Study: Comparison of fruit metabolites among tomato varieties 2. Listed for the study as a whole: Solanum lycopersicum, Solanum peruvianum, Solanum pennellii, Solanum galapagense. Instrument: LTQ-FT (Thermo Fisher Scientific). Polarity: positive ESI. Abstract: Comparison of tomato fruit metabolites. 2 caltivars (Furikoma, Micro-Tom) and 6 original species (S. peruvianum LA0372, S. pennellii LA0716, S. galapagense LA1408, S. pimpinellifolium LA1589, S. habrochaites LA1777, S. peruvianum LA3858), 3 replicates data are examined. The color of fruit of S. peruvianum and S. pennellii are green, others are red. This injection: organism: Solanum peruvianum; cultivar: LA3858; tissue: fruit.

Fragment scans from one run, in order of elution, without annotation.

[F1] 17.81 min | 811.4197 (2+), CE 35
mz:308.2072 int:27
mz:421.1631 int:16
mz:439.1401 int:14
mz:456.2401 int:15
mz:538.2179 int:14
mz:555.2870 int:14
mz:666.1752 int:138
mz:667.0264 int:65
mz:680.2184 int:454
mz:680.9207 int:187
mz:682.0919 int:14
mz:722.8765 int:171
mz:723.8013 int:19
mz:728.1498 int:53
mz:729.0764 int:17
mz:736.7690 int:999
mz:737.5070 int:398
mz:779.6848 int:14
mz:780.3651 int:14
mz:788.5563 int:267
mz:789.3889 int:45
mz:793.2712 int:68
mz:794.1138 int:119
mz:802.0903 int:45
mz:994.5125 int:24
mz:995.4023 int:33
mz:996.5076 int:14
mz:1065.5071 int:44
mz:1066.5079 int:94
mz:1067.4979 int:36
mz:1164.4619 int:77
mz:1165.5403 int:213
mz:1166.5356 int:44
mz:1221.7963 int:34
mz:1222.6500 int:65
mz:1223.6494 int:21

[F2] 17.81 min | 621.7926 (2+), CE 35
mz:296.9945 int:50
mz:337.1851 int:96
mz:345.4809 int:54
mz:359.2439 int:50
mz:377.1199 int:75
mz:393.1295 int:54
mz:409.3356 int:61
mz:459.0690 int:126
mz:469.2054 int:60
mz:473.9702 int:72
mz:492.1649 int:999
mz:493.1932 int:126
mz:509.4809 int:55
mz:533.0170 int:51
mz:546.0638 int:198
mz:557.5208 int:202
mz:559.1406 int:106
mz:561.5001 int:63
mz:562.4989 int:85
mz:573.3481 int:74
mz:577.6255 int:158
mz:584.3859 int:125
mz:585.2975 int:71
mz:592.2827 int:71
mz:599.9438 int:55
mz:600.6658 int:50
mz:603.1251 int:927
mz:604.3088 int:447
mz:605.2068 int:56
mz:611.9973 int:71
mz:672.4859 int:103
mz:689.2621 int:106
mz:733.3257 int:62
mz:765.4343 int:62
mz:801.6337 int:75
mz:872.0778 int:62

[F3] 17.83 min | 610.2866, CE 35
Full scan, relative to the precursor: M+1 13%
mz:174.1938 int:33
mz:192.1746 int:19
mz:195.1060 int:162
mz:196.1702 int:47
mz:224.2670 int:14
mz:236.2608 int:58
mz:237.2504 int:42
mz:308.1186 int:15
mz:334.2526 int:14
mz:337.1846 int:21
mz:349.3511 int:12
mz:354.3323 int:26
mz:355.3723 int:12
mz:365.2470 int:49
mz:366.2878 int:128
mz:368.2342 int:53
mz:369.2631 int:81
mz:380.2855 int:16
mz:381.2098 int:18
mz:397.2579 int:531
mz:398.2378 int:999
mz:399.2062 int:11
mz:405.2966 int:16
mz:414.3770 int:16
mz:434.3734 int:16
mz:435.2742 int:35
mz:436.2473 int:76
mz:437.2372 int:134
mz:448.2015 int:475
mz:449.1787 int:900
mz:561.1737 int:19
mz:577.7314 int:108
mz:578.4005 int:308
mz:581.3571 int:12
mz:592.2093 int:83
mz:593.2498 int:35

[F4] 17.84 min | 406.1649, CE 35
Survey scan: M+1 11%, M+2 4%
mz:156.1420 int:13
mz:179.0988 int:15
mz:259.0973 int:999
mz:277.1129 int:70
mz:285.0813 int:27
mz:308.1686 int:12
mz:313.0992 int:28
mz:388.1053 int:135

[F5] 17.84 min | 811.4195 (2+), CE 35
mz:308.1222 int:30
mz:439.0894 int:15
mz:456.2355 int:23
mz:555.3030 int:24
mz:556.3896 int:15
mz:666.2424 int:150
mz:666.9956 int:37
mz:671.8975 int:15
mz:680.0143 int:229
mz:680.6199 int:508
mz:682.1772 int:14
mz:723.0087 int:185
mz:724.1235 int:14
mz:728.0914 int:53
mz:728.9532 int:22
mz:736.8104 int:999
mz:737.4334 int:347
mz:779.3226 int:15
mz:780.2015 int:19
mz:781.4344 int:18
mz:788.5057 int:257
mz:793.5947 int:95
mz:794.4547 int:26
mz:802.1323 int:60
mz:994.4155 int:33
mz:995.4736 int:37
mz:1065.4126 int:53
mz:1066.4896 int:100
mz:1067.5946 int:17
mz:1164.5736 int:84
mz:1165.5310 int:220
mz:1166.5410 int:49
mz:1221.3372 int:42
mz:1222.4617 int:89
mz:1223.4146 int:28
mz:1359.7882 int:13

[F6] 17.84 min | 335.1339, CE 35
mz:97.0805 int:42
mz:103.0922 int:33
mz:113.0291 int:14
mz:123.0704 int:15
mz:131.0550 int:18
mz:141.1188 int:74
mz:151.0486 int:10
mz:159.1125 int:999
mz:169.1369 int:104
mz:171.0636 int:21
mz:179.0284 int:13
mz:187.0291 int:128
mz:197.0660 int:162
mz:201.1488 int:335
mz:204.8767 int:12
mz:215.0451 int:460
mz:219.1204 int:20
mz:233.0801 int:90
mz:243.0605 int:115
mz:271.0326 int:25
mz:281.2496 int:11
mz:289.0526 int:10
mz:299.0268 int:296
mz:316.9637 int:256

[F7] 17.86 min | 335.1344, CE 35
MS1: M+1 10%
mz:97.0927 int:49
mz:103.0997 int:38
mz:113.0995 int:20
mz:131.0287 int:17
mz:141.1378 int:84
mz:151.0463 int:10
mz:159.1934 int:999
mz:169.0667 int:96
mz:171.1307 int:23
mz:187.1398 int:116
mz:197.0217 int:148
mz:201.1262 int:341
mz:204.9530 int:16
mz:215.1607 int:442
mz:219.1180 int:15
mz:233.0608 int:84
mz:243.0016 int:93
mz:271.0962 int:23
mz:281.2278 int:10
mz:288.9862 int:14
mz:299.0542 int:269
mz:317.1337 int:189

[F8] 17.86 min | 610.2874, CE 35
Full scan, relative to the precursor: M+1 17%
mz:174.1521 int:26
mz:175.2259 int:21
mz:192.0299 int:18
mz:195.0730 int:143
mz:196.1172 int:58
mz:224.1885 int:13
mz:236.1939 int:78
mz:308.3101 int:15
mz:323.3068 int:13
mz:337.2722 int:18
mz:355.2393 int:13
mz:365.2728 int:66
mz:366.3230 int:103
mz:367.2761 int:18
mz:368.2476 int:65
mz:369.2280 int:106
mz:380.3718 int:15
mz:381.2828 int:29
mz:397.2684 int:492
mz:398.2365 int:942
mz:399.3768 int:23
mz:404.7343 int:12
mz:414.3181 int:32
mz:434.1373 int:18
mz:435.2991 int:22
mz:436.2219 int:69
mz:437.2164 int:160
mz:448.2003 int:468
mz:449.2366 int:999
mz:543.2110 int:12
mz:561.3177 int:22
mz:577.1756 int:34
mz:578.2486 int:331
mz:581.2068 int:14
mz:592.1800 int:138
mz:593.2209 int:42

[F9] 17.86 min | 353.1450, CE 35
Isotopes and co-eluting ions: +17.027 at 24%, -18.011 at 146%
mz:127.0931 int:108
mz:129.1594 int:550
mz:176.0856 int:33
mz:177.1991 int:65
mz:177.9861 int:43
mz:208.2453 int:289
mz:229.2122 int:30
mz:235.2206 int:214
mz:243.2702 int:61
mz:254.0396 int:62
mz:262.9844 int:38
mz:264.1349 int:24
mz:275.1870 int:75
mz:279.2892 int:999
mz:281.8559 int:37
mz:287.8454 int:64
mz:290.7064 int:65
mz:293.2823 int:90
mz:294.2401 int:45
mz:295.9868 int:53
mz:299.3520 int:56
mz:307.1293 int:15
mz:308.0776 int:214
mz:309.0015 int:51
mz:314.3747 int:124
mz:317.0172 int:92
mz:318.1997 int:61
mz:323.1106 int:25
mz:329.3202 int:22
mz:335.1958 int:460
mz:336.2051 int:292
mz:336.9835 int:26
mz:339.7108 int:75

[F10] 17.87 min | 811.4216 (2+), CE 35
mz:308.3052 int:30
mz:456.2238 int:19
mz:537.9073 int:14
mz:666.2115 int:130
mz:666.9160 int:33
mz:671.1038 int:13
mz:672.0610 int:24
mz:680.2408 int:505
mz:680.9829 int:155
mz:682.2990 int:14
mz:683.0332 int:12
mz:691.3622 int:19
mz:722.8325 int:115
mz:723.5284 int:35
mz:727.8229 int:29
mz:728.5560 int:37
mz:736.7769 int:999
mz:737.4549 int:324
mz:788.4925 int:220
mz:789.4961 int:32
mz:793.6030 int:119
mz:794.5765 int:19
mz:801.8815 int:33
mz:802.5377 int:21
mz:994.3268 int:21
mz:995.4464 int:48
mz:1065.4479 int:44
mz:1066.4392 int:67
mz:1067.5234 int:20
mz:1164.4480 int:86
mz:1165.5406 int:182
mz:1166.5074 int:55
mz:1221.4143 int:25
mz:1222.4948 int:79
mz:1223.5428 int:30
mz:1359.6344 int:12

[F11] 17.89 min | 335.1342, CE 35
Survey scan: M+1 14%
mz:97.1116 int:38
mz:103.0010 int:26
mz:113.1189 int:18
mz:131.0837 int:14
mz:141.0716 int:73
mz:159.1057 int:999
mz:169.1474 int:102
mz:171.1529 int:28
mz:177.0345 int:12
mz:187.1764 int:139
mz:197.0449 int:136
mz:201.1942 int:307
mz:215.0833 int:433
mz:219.0885 int:19
mz:233.1414 int:82
mz:243.0895 int:99
mz:271.1277 int:21
mz:299.0401 int:304
mz:317.1048 int:249

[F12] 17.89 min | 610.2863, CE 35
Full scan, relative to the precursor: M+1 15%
mz:174.1709 int:14
mz:193.2352 int:13
mz:195.0275 int:124
mz:196.1812 int:47
mz:224.2099 int:27
mz:236.2172 int:63
mz:237.2603 int:27
mz:323.2112 int:11
mz:334.2430 int:11
mz:337.2461 int:21
mz:348.1690 int:15
mz:349.3295 int:23
mz:365.2609 int:45
mz:366.2128 int:149
mz:368.3615 int:66
mz:369.3205 int:80
mz:380.2672 int:11
mz:381.2942 int:12
mz:397.2524 int:518
mz:398.2802 int:999
mz:399.4581 int:15
mz:404.0405 int:20
mz:405.1024 int:11
mz:414.3314 int:20
mz:434.2589 int:10
mz:435.2264 int:19
mz:436.1894 int:81
mz:437.2889 int:99
mz:448.2210 int:447
mz:449.2241 int:985
mz:450.2516 int:11
mz:561.2149 int:20
mz:577.3408 int:24
mz:578.2690 int:287
mz:592.1923 int:86
mz:593.3639 int:53

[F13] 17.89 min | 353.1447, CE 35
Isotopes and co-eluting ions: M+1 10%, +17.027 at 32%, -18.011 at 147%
mz:112.1136 int:180
mz:117.0976 int:24
mz:129.1361 int:230
mz:153.1122 int:203
mz:169.1756 int:24
mz:179.0856 int:101
mz:181.1707 int:105
mz:185.0811 int:56
mz:191.1848 int:82
mz:203.2104 int:90
mz:209.1010 int:77
mz:224.0162 int:173
mz:235.2987 int:51
mz:245.2437 int:122
mz:250.2459 int:41
mz:252.2154 int:29
mz:257.0278 int:46
mz:259.1026 int:90
mz:261.3049 int:29
mz:271.1800 int:60
mz:278.2165 int:48
mz:279.2847 int:999
mz:281.3273 int:34
mz:293.2909 int:221
mz:307.9772 int:577
mz:308.8672 int:53
mz:309.9200 int:47
mz:317.1869 int:29
mz:323.1293 int:67
mz:329.1331 int:119
mz:331.3701 int:148
mz:334.1208 int:39
mz:335.1881 int:427
mz:336.6627 int:165
mz:338.1350 int:187
mz:343.7914 int:103

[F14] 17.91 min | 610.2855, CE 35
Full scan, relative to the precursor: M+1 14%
mz:174.1507 int:19
mz:175.1431 int:23
mz:195.0457 int:172
mz:196.1336 int:60
mz:224.0602 int:24
mz:225.1749 int:20
mz:236.2075 int:69
mz:237.2193 int:40
mz:308.1616 int:15
mz:336.1879 int:15
mz:337.2099 int:16
mz:349.3370 int:15
mz:354.2927 int:16
mz:365.2502 int:63
mz:366.2260 int:141
mz:367.3127 int:16
mz:368.2745 int:64
mz:369.2908 int:103
mz:381.3111 int:24
mz:397.2285 int:508
mz:398.1948 int:949
mz:405.2267 int:26
mz:414.3773 int:20
mz:430.1678 int:13
mz:434.2310 int:16
mz:435.2892 int:24
mz:436.2545 int:51
mz:437.1401 int:122
mz:448.2161 int:517
mz:449.2772 int:999
mz:561.4214 int:25
mz:577.2330 int:40
mz:578.2231 int:414
mz:581.1090 int:13
mz:592.2360 int:111
mz:593.2435 int:47

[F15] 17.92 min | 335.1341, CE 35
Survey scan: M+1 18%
mz:97.0899 int:53
mz:103.0884 int:36
mz:113.0472 int:17
mz:123.0895 int:13
mz:131.0990 int:12
mz:141.1406 int:77
mz:159.1171 int:999
mz:167.2065 int:18
mz:169.0915 int:105
mz:171.1421 int:30
mz:179.1673 int:14
mz:187.0575 int:126
mz:197.0681 int:147
mz:201.1506 int:346
mz:205.0480 int:22
mz:215.1274 int:437
mz:219.1581 int:22
mz:233.1805 int:87
mz:243.0964 int:93
mz:271.1992 int:15
mz:289.1768 int:14
mz:299.1392 int:303
mz:317.0135 int:230

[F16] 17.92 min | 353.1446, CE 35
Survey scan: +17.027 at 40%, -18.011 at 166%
mz:112.1533 int:130
mz:162.1644 int:24
mz:173.1638 int:14
mz:177.1856 int:97
mz:179.1912 int:72
mz:209.0461 int:25
mz:223.1231 int:19
mz:223.8503 int:99
mz:225.1697 int:21
mz:233.0123 int:43
mz:235.0840 int:20
mz:245.0719 int:102
mz:246.2241 int:114
mz:249.2599 int:42
mz:262.9602 int:31
mz:269.0859 int:33
mz:271.3326 int:42
mz:276.8688 int:18
mz:289.3057 int:16
mz:293.0409 int:68
mz:294.1215 int:67
mz:296.3435 int:102
mz:307.9977 int:999
mz:310.3038 int:72
mz:311.0457 int:96
mz:311.6652 int:26
mz:322.3550 int:53
mz:325.1166 int:19
mz:330.4034 int:206
mz:335.2169 int:687
mz:336.2608 int:29
mz:337.2153 int:54
mz:343.4133 int:245
mz:344.3435 int:34
mz:345.2421 int:74
mz:348.4059 int:67

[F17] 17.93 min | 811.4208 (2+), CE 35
mz:308.2260 int:33
mz:457.3113 int:17
mz:538.2076 int:23
mz:627.1897 int:17
mz:665.7152 int:43
mz:666.4790 int:163
mz:671.6082 int:18
mz:680.2613 int:669
mz:680.9241 int:201
mz:681.5510 int:27
mz:682.4348 int:17
mz:689.0685 int:16
mz:722.9688 int:219
mz:727.9955 int:45
mz:728.6628 int:34
mz:729.3055 int:18
mz:736.7881 int:999
mz:737.4965 int:398
mz:780.5410 int:17
mz:788.4711 int:255
mz:789.4100 int:37
mz:793.6810 int:148
mz:794.4114 int:18
mz:795.0820 int:25
mz:802.1224 int:30
mz:994.3115 int:18
mz:995.5821 int:28
mz:1065.5542 int:46
mz:1066.4725 int:66
mz:1067.4692 int:35
mz:1164.7416 int:108
mz:1165.5281 int:208
mz:1166.4551 int:90
mz:1221.4630 int:34
mz:1222.4183 int:97
mz:1223.5540 int:21

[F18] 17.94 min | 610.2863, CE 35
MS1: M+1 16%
mz:174.1845 int:19
mz:175.2224 int:14
mz:192.2292 int:13
mz:195.0770 int:137
mz:196.1152 int:56
mz:224.2024 int:23
mz:236.2283 int:60
mz:237.2370 int:39
mz:308.1950 int:19
mz:337.2278 int:22
mz:348.3765 int:14
mz:349.3180 int:16
mz:354.2589 int:13
mz:365.2613 int:75
mz:366.2431 int:95
mz:367.2158 int:16
mz:368.2577 int:49
mz:369.3015 int:104
mz:381.4160 int:19
mz:397.2271 int:424
mz:398.2474 int:999
mz:404.2716 int:14
mz:413.1588 int:16
mz:414.1829 int:21
mz:434.1592 int:17
mz:435.2105 int:21
mz:436.1391 int:85
mz:437.2130 int:101
mz:448.2524 int:499
mz:449.2190 int:808
mz:561.3464 int:13
mz:577.3845 int:32
mz:578.2850 int:309
mz:591.3499 int:22
mz:592.2831 int:95
mz:593.1955 int:48

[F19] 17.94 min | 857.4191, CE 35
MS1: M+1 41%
mz:293.3370 int:26
mz:457.2641 int:10
mz:474.2673 int:25
mz:531.3765 int:24
mz:678.5148 int:14
mz:695.3891 int:999

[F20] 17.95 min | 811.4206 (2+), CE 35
mz:308.2895 int:19
mz:421.3807 int:15
mz:456.2408 int:27
mz:538.3457 int:14
mz:657.7346 int:16
mz:666.2231 int:162
mz:667.0027 int:58
mz:671.8362 int:18
mz:679.7275 int:109
mz:680.4782 int:469
mz:681.4713 int:35
mz:683.2626 int:18
mz:722.8364 int:134
mz:723.7487 int:32
mz:727.7211 int:49
mz:728.4445 int:35
mz:736.7684 int:999
mz:737.5009 int:354
mz:764.4865 int:25
mz:788.4907 int:269
mz:789.4321 int:19
mz:793.5276 int:129
mz:794.4421 int:31
mz:795.1686 int:13
mz:802.0445 int:44
mz:994.4206 int:33
mz:995.4946 int:43
mz:1065.4637 int:21
mz:1066.4109 int:57
mz:1067.5414 int:28
mz:1164.4755 int:55
mz:1165.5068 int:197
mz:1166.5515 int:60
mz:1221.5044 int:30
mz:1222.4590 int:100
mz:1223.6226 int:49

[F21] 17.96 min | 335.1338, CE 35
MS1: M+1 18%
mz:97.1258 int:43
mz:103.0957 int:31
mz:113.0998 int:17
mz:131.1345 int:16
mz:141.0574 int:71
mz:145.1790 int:10
mz:159.1210 int:999
mz:167.0606 int:50
mz:169.0998 int:84
mz:171.1309 int:32
mz:187.1680 int:145
mz:197.1054 int:111
mz:201.1081 int:325
mz:215.0263 int:412
mz:219.0114 int:20
mz:233.0251 int:79
mz:243.0477 int:75
mz:271.1035 int:15
mz:289.2346 int:11
mz:299.0524 int:277
mz:317.0169 int:245

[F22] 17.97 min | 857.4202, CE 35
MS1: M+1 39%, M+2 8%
mz:293.3304 int:22
mz:474.3421 int:28
mz:531.2750 int:16
mz:695.3322 int:999

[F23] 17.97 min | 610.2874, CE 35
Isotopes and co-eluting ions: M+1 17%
mz:174.2094 int:19
mz:192.1734 int:15
mz:195.1168 int:155
mz:196.2044 int:55
mz:215.2537 int:12
mz:222.0748 int:15
mz:224.2136 int:21
mz:225.2116 int:16
mz:236.1560 int:55
mz:237.2605 int:30
mz:337.1268 int:14
mz:338.2490 int:15
mz:348.3112 int:16
mz:349.3160 int:16
mz:354.2006 int:16
mz:365.2307 int:57
mz:366.2550 int:157
mz:367.1920 int:21
mz:368.2197 int:45
mz:369.3060 int:97
mz:381.3998 int:13
mz:397.2598 int:466
mz:398.2429 int:999
mz:405.2112 int:17
mz:414.2818 int:26
mz:434.4541 int:13
mz:435.3696 int:43
mz:436.1767 int:68
mz:437.2194 int:120
mz:448.2370 int:556
mz:449.2432 int:978
mz:561.3799 int:18
mz:578.1998 int:399
mz:592.2742 int:197
mz:593.3539 int:19

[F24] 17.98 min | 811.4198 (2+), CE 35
mz:308.1844 int:22
mz:439.2628 int:16
mz:456.3463 int:22
mz:626.3458 int:15
mz:627.4056 int:15
mz:666.2590 int:133
mz:667.0850 int:31
mz:671.7485 int:23
mz:680.2190 int:634
mz:680.9634 int:157
mz:682.1522 int:13
mz:722.8082 int:129
mz:723.5292 int:70
mz:728.1012 int:73
mz:728.9882 int:12
mz:736.7540 int:999
mz:737.4824 int:366
mz:788.5236 int:273
mz:789.5195 int:23
mz:793.3619 int:42
mz:794.0481 int:132
mz:801.8333 int:37
mz:802.5864 int:16
mz:994.5244 int:40
mz:995.4577 int:41
mz:1038.4161 int:17
mz:1065.4507 int:53
mz:1066.4358 int:107
mz:1067.4607 int:19
mz:1137.5228 int:20
mz:1164.5157 int:86
mz:1165.5593 int:186
mz:1166.5750 int:53
mz:1221.6727 int:38
mz:1222.5574 int:91
mz:1223.5314 int:44

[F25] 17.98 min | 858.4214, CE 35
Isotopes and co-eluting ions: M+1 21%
mz:293.2979 int:18
mz:474.2213 int:13
mz:475.2936 int:16
mz:532.3992 int:18
mz:695.5028 int:234
mz:696.3939 int:999

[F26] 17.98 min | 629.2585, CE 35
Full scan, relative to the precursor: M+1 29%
mz:202.0517 int:23
mz:203.1902 int:90
mz:233.0623 int:25
mz:247.1432 int:179
mz:251.2589 int:30
mz:269.2338 int:112
mz:290.1696 int:40
mz:317.1722 int:214
mz:320.1928 int:56
mz:334.1526 int:30
mz:361.2208 int:209
mz:363.2134 int:105
mz:365.0728 int:73
mz:366.1924 int:22
mz:383.1789 int:83
mz:391.0253 int:31
mz:404.1354 int:42
mz:409.2076 int:44
mz:438.1311 int:72
mz:446.1616 int:24
mz:447.2513 int:33
mz:448.2040 int:108
mz:466.0519 int:55
mz:467.1478 int:60
mz:471.1539 int:59
mz:483.1486 int:223
mz:484.2264 int:32
mz:538.2272 int:40
mz:556.1746 int:42
mz:567.1964 int:174
mz:568.2546 int:56
mz:585.1121 int:999
mz:593.0988 int:47
mz:594.0689 int:43
mz:611.1306 int:967
mz:612.2305 int:286

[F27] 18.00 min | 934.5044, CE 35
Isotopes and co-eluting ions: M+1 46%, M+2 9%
mz:273.1737 int:15
mz:401.2141 int:149
mz:430.3559 int:22
mz:545.2450 int:22
mz:563.1293 int:101
mz:592.5048 int:27
mz:724.8151 int:10
mz:754.2908 int:63
mz:869.2748 int:22
mz:887.2108 int:138
mz:898.4012 int:75
mz:915.8237 int:105
mz:916.4391 int:999
mz:917.3110 int:11

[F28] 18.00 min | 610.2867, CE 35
mz:174.1283 int:19
mz:192.1926 int:16
mz:195.0833 int:138
mz:196.2210 int:62
mz:224.1052 int:26
mz:236.2415 int:69
mz:237.2628 int:19
mz:308.1927 int:12
mz:334.3191 int:19
mz:337.2769 int:31
mz:353.0769 int:11
mz:365.3643 int:59
mz:366.2620 int:115
mz:367.2350 int:20
mz:368.2179 int:64
mz:369.2556 int:108
mz:380.3271 int:16
mz:381.2183 int:20
mz:397.2719 int:511
mz:398.2877 int:943
mz:399.4056 int:11
mz:414.4128 int:14
mz:434.3399 int:21
mz:435.4681 int:42
mz:436.2567 int:70
mz:437.2676 int:107
mz:448.2313 int:483
mz:449.2133 int:999
mz:561.2840 int:15
mz:563.4020 int:12
mz:574.3028 int:14
mz:577.4951 int:69
mz:578.3098 int:304
mz:581.1873 int:13
mz:592.2003 int:235
mz:593.3538 int:43

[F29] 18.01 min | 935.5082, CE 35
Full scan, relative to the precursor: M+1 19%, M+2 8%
mz:273.2001 int:16
mz:317.2525 int:12
mz:324.9767 int:27
mz:380.9507 int:11
mz:395.7867 int:10
mz:401.1662 int:81
mz:402.2300 int:112
mz:431.6732 int:25
mz:435.1891 int:20
mz:527.8875 int:21
mz:530.2883 int:13
mz:543.4585 int:19
mz:544.9448 int:16
mz:546.3752 int:52
mz:563.2410 int:29
mz:564.2587 int:77
mz:592.1865 int:21
mz:593.4790 int:47
mz:611.5748 int:13
mz:725.8604 int:10
mz:743.2000 int:13
mz:755.3608 int:23
mz:773.1840 int:35
mz:888.1462 int:161
mz:899.5027 int:128
mz:916.8538 int:263
mz:917.5395 int:999

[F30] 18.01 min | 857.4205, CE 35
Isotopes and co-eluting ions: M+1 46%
mz:293.2633 int:24
mz:474.3477 int:20
mz:531.4588 int:20
mz:695.3653 int:999

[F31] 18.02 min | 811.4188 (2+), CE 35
mz:308.2875 int:34
mz:439.2068 int:19
mz:456.2214 int:25
mz:666.2468 int:142
mz:666.9782 int:40
mz:671.3325 int:16
mz:672.0341 int:15
mz:680.2434 int:471
mz:680.9723 int:139
mz:722.2571 int:21
mz:723.0574 int:174
mz:728.0750 int:46
mz:736.2900 int:139
mz:736.9675 int:999
mz:737.9218 int:65
mz:788.3923 int:184
mz:789.0621 int:72
mz:793.6717 int:97
mz:794.3917 int:29
mz:801.7767 int:21
mz:802.5345 int:15
mz:994.6716 int:31
mz:995.4619 int:34
mz:1065.4333 int:67
mz:1066.4319 int:67
mz:1067.5986 int:21
mz:1137.5332 int:15
mz:1148.4341 int:13
mz:1164.4869 int:86
mz:1165.4951 int:215
mz:1166.4401 int:55
mz:1221.5547 int:31
mz:1222.5402 int:78
mz:1223.5999 int:25
mz:1359.5942 int:15
mz:1360.5944 int:12

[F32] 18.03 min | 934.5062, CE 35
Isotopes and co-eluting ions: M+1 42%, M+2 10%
mz:324.8843 int:15
mz:401.2696 int:143
mz:412.2521 int:10
mz:430.3059 int:26
mz:545.1571 int:17
mz:562.6943 int:29
mz:563.3990 int:37
mz:575.5859 int:10
mz:592.5776 int:23
mz:754.2829 int:24
mz:858.4861 int:11
mz:887.0916 int:163
mz:888.6006 int:22
mz:898.4721 int:64
mz:916.3985 int:999

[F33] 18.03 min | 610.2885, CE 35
mz:174.2224 int:20
mz:175.0791 int:26
mz:192.0999 int:18
mz:195.0912 int:125
mz:196.1549 int:63
mz:224.2635 int:20
mz:236.2099 int:94
mz:237.2311 int:27
mz:336.4119 int:20
mz:337.2525 int:13
mz:349.2799 int:33
mz:354.2103 int:22
mz:365.2608 int:59
mz:366.3244 int:112
mz:367.3296 int:16
mz:368.2760 int:63
mz:369.3385 int:114
mz:380.2667 int:20
mz:381.4197 int:36
mz:397.1963 int:384
mz:398.2271 int:999
mz:398.9257 int:13
mz:404.3745 int:13
mz:405.2520 int:24
mz:434.3200 int:32
mz:436.2980 int:45
mz:437.1896 int:122
mz:448.2238 int:453
mz:449.3177 int:995
mz:550.3734 int:23
mz:561.2339 int:25
mz:574.2298 int:21
mz:577.3091 int:30
mz:578.2784 int:351
mz:592.1931 int:260
mz:593.3283 int:36

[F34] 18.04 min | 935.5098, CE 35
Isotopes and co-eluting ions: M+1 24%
mz:340.0521 int:12
mz:401.2947 int:48
mz:402.2039 int:72
mz:413.2957 int:21
mz:430.4025 int:21
mz:562.8354 int:13
mz:563.5729 int:21
mz:564.4505 int:17
mz:592.3770 int:16
mz:726.5493 int:16
mz:755.7132 int:25
mz:772.8714 int:31
mz:773.5206 int:24
mz:888.1736 int:91
mz:898.5466 int:13
mz:899.5429 int:79
mz:917.4695 int:999
mz:918.6677 int:14

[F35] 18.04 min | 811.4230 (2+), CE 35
mz:308.2379 int:31
mz:439.1617 int:21
mz:538.2930 int:17
mz:539.2659 int:17
mz:555.2604 int:24
mz:666.1323 int:104
mz:666.7590 int:41
mz:667.4424 int:18
mz:671.6263 int:21
mz:680.2817 int:543
mz:680.9597 int:153
mz:722.9312 int:158
mz:723.9489 int:24
mz:728.0927 int:59
mz:736.7752 int:999
mz:737.4761 int:326
mz:780.0903 int:14
mz:781.1550 int:19
mz:788.3238 int:160
mz:789.0983 int:66
mz:793.5688 int:105
mz:794.5089 int:25
mz:802.0610 int:34
mz:994.3318 int:23
mz:995.5242 int:22
mz:1065.3943 int:45
mz:1066.4840 int:75
mz:1067.3975 int:19
mz:1164.4670 int:108
mz:1165.4652 int:189
mz:1166.5425 int:69
mz:1221.6951 int:33
mz:1222.6155 int:114
mz:1223.5265 int:26
mz:1224.5568 int:15
mz:1359.5605 int:22

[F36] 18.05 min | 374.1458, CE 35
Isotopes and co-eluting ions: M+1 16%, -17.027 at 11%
mz:145.0758 int:22
mz:177.0753 int:473
mz:180.0613 int:39
mz:195.0672 int:999
mz:212.1420 int:54
mz:286.0793 int:31
mz:338.8604 int:41
mz:356.1801 int:31

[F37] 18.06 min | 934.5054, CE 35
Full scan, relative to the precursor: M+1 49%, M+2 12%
mz:273.2253 int:28
mz:309.2618 int:11
mz:317.1142 int:17
mz:383.0406 int:11
mz:401.0468 int:50
mz:430.3372 int:37
mz:545.0093 int:26
mz:555.0789 int:11
mz:562.7358 int:32
mz:563.3638 int:73
mz:592.2472 int:28
mz:725.4080 int:14
mz:754.6983 int:35
mz:771.9217 int:36
mz:869.2997 int:20
mz:887.3069 int:102
mz:898.4413 int:51
mz:899.4525 int:21
mz:916.3561 int:999
mz:917.3238 int:26

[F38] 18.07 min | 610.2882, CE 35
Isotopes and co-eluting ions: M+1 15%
mz:192.0919 int:18
mz:195.1272 int:108
mz:196.0975 int:65
mz:224.1519 int:15
mz:225.2161 int:19
mz:236.1366 int:47
mz:237.2592 int:40
mz:286.1312 int:14
mz:308.0696 int:14
mz:323.1527 int:14
mz:334.2722 int:14
mz:337.2178 int:16
mz:338.1891 int:15
mz:349.2813 int:27
mz:365.3239 int:60
mz:366.3781 int:110
mz:368.1829 int:54
mz:369.1807 int:87
mz:380.6865 int:21
mz:397.2717 int:412
mz:398.2321 int:999
mz:414.2950 int:20
mz:434.2420 int:23
mz:435.1683 int:19
mz:436.1863 int:73
mz:437.2519 int:108
mz:448.2315 int:433
mz:449.2267 int:879
mz:450.1716 int:20
mz:560.4352 int:16
mz:561.2905 int:29
mz:574.3845 int:26
mz:577.1631 int:27
mz:578.2669 int:358
mz:592.1876 int:196
mz:593.3104 int:53

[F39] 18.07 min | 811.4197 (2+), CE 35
mz:308.1490 int:30
mz:439.0709 int:15
mz:538.1812 int:21
mz:609.3930 int:26
mz:658.1957 int:20
mz:666.0713 int:111
mz:666.8260 int:28
mz:671.5048 int:22
mz:680.1787 int:534
mz:680.9564 int:214
mz:682.4412 int:15
mz:722.7291 int:100
mz:723.3945 int:66
mz:728.0421 int:89
mz:729.0487 int:25
mz:736.7791 int:999
mz:737.4678 int:410
mz:781.5487 int:17
mz:788.4648 int:264
mz:789.5184 int:22
mz:793.1334 int:42
mz:793.8747 int:115
mz:795.7355 int:17
mz:802.1786 int:74
mz:994.5676 int:36
mz:995.4990 int:35
mz:996.5400 int:16
mz:1065.4626 int:47
mz:1066.4321 int:97
mz:1067.5082 int:29
mz:1164.6892 int:107
mz:1165.5255 int:170
mz:1166.5320 int:80
mz:1221.5438 int:36
mz:1222.5189 int:88
mz:1223.5508 int:17

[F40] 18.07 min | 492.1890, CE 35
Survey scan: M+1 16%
mz:256.2901 int:14
mz:299.1678 int:11
mz:306.3806 int:12
mz:308.0107 int:13
mz:312.3344 int:24
mz:327.9904 int:23
mz:330.1388 int:50
mz:339.2986 int:14
mz:345.3635 int:28
mz:363.2186 int:37
mz:421.8300 int:13
mz:437.2057 int:11
mz:456.3003 int:15
mz:462.2585 int:25
mz:469.4696 int:11
mz:474.0445 int:999
mz:475.0818 int:25
